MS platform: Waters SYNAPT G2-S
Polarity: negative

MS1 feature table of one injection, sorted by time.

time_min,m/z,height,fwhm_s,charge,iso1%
6.82,366.001,2.4e2,10,-,-
6.84,330.138,1.3e3,8,-,-
6.84,363.218,1.2e3,6,-,-
6.84,213.149,1.0e3,6,-,-
6.84,454.153,9.4e2,6,-,-
6.84,385.086,7.6e2,5,-,-
6.84,415.097,7.3e2,5,-,-
6.84,247.101,3.7e2,26,-,-
6.84,495.258,3.6e2,4,-,-
6.84,265.110,3.4e2,22,-,-
6.84,497.206,3.4e2,9,-,-
6.84,461.241,3.0e2,17,-,-
6.86,399.202,3.4e3,3,-,-
6.86,439.198,1.8e3,7,-,-
6.86,417.213,1.4e3,5,-,-
6.86,403.236,1.2e3,5,-,-
6.86,162.022,8.7e2,5,-,-
6.86,169.123,4.8e2,9,-,-
6.86,391.178,4.4e2,5,-,-
6.86,457.207,4.2e2,8,-,-
6.86,152.011,4.1e2,7,-,-
6.86,436.985,3.8e2,6,-,-
6.86,271.153,2.7e2,7,-,-
6.86,318.136,2.7e2,28,-,-
6.86,225.111,2.6e2,9,-,-
6.86,351.217,2.5e2,5,-,-
6.87,242.139,2.9e3,4,-,-
6.87,541.265,1.9e3,4,-,-
6.87,375.016,1.8e3,11,-,-
6.87,955.455,1.4e3,24,1,57
6.87,294.110,1.4e3,6,-,-
6.87,551.250,1.1e3,7,-,-
6.87,174.956,6.7e2,56,-,-
6.87,181.123,5.0e2,4,-,-
6.87,366.196,4.5e2,11,-,-
6.87,430.201,4.1e2,6,-,-
6.87,429.249,3.9e2,12,-,-
6.87,472.982,3.8e2,8,-,-
6.87,349.202,3.5e2,12,-,-
6.87,390.989,3.4e2,5,-,-
6.87,299.058,2.6e2,6,-,-
6.87,441.210,2.4e2,27,-,-
6.89,275.005,2.4e3,11,-,-
6.89,292.116,1.4e3,5,-,-
6.89,331.176,1.4e3,3,-,-
6.89,283.118,1.4e3,19,-,-
6.89,201.113,7.4e2,4,-,-
6.89,427.233,4.9e2,5,-,-
6.89,449.218,4.8e2,10,-,-
6.89,314.054,3.5e2,8,-,-
6.89,377.169,2.4e2,7,-,-
6.91,327.218,1.7e3,11,-,-
6.91,300.124,1.3e3,3,-,-
6.91,421.245,9.9e2,6,-,-
6.91,327.109,9.0e2,28,-,-
6.91,228.160,8.5e2,7,-,-
6.91,419.228,6.9e2,7,-,-
6.91,307.118,4.6e2,11,-,-
6.91,368.156,4.3e2,5,-,-
6.91,392.992,4.1e2,6,-,-
6.91,277.001,3.4e2,6,-,-
6.91,365.157,3.3e2,12,-,-
6.92,271.155,2.1e3,4,-,-
6.92,431.229,1.4e3,6,-,-
6.92,397.060,1.3e3,10,-,-
6.92,229.144,1.1e3,10,-,-
6.92,367.140,9.2e2,11,-,-
6.92,281.175,7.9e2,6,-,-
6.92,463.200,7.1e2,6,-,-
6.92,365.162,6.2e2,11,-,-
6.92,283.155,5.5e2,8,-,-
6.92,358.165,4.2e2,5,-,-
6.92,383.046,4.1e2,9,-,-
6.94,266.140,2.5e3,6,-,-
6.94,544.295,1.4e3,7,1,31
6.94,417.214,1.1e3,6,-,-
6.94,262.144,8.0e2,6,-,-
6.94,421.161,7.5e2,17,1,24
6.94,437.177,3.3e2,11,-,-
6.94,383.207,3.1e2,23,-,-
6.94,323.185,2.7e2,23,-,-
6.94,259.028,2.6e2,16,-,-
6.96,319.176,4.0e3,5,-,-
6.96,299.096,1.8e3,8,1,16
6.96,387.167,4.7e2,8,-,-
6.96,351.220,4.5e2,6,-,-
6.96,351.108,4.3e2,21,-,-
6.96,493.242,3.1e2,18,-,-
6.99,215.128,1.1e3,4,-,-
6.99,356.153,8.0e2,8,1,36
6.99,407.171,6.9e2,8,-,-
6.99,456.168,6.0e2,9,-,-
6.99,369.154,5.3e2,6,1,37
6.99,296.186,4.1e2,13,-,-
6.99,348.184,4.0e2,11,-,-
6.99,309.171,3.3e2,9,-,-
6.99,957.461,2.5e2,23,-,-
7.00,411.978,7.3e2,39,-,-
7.00,500.227,5.9e2,19,2,53
7.00,367.176,5.0e2,20,-,-
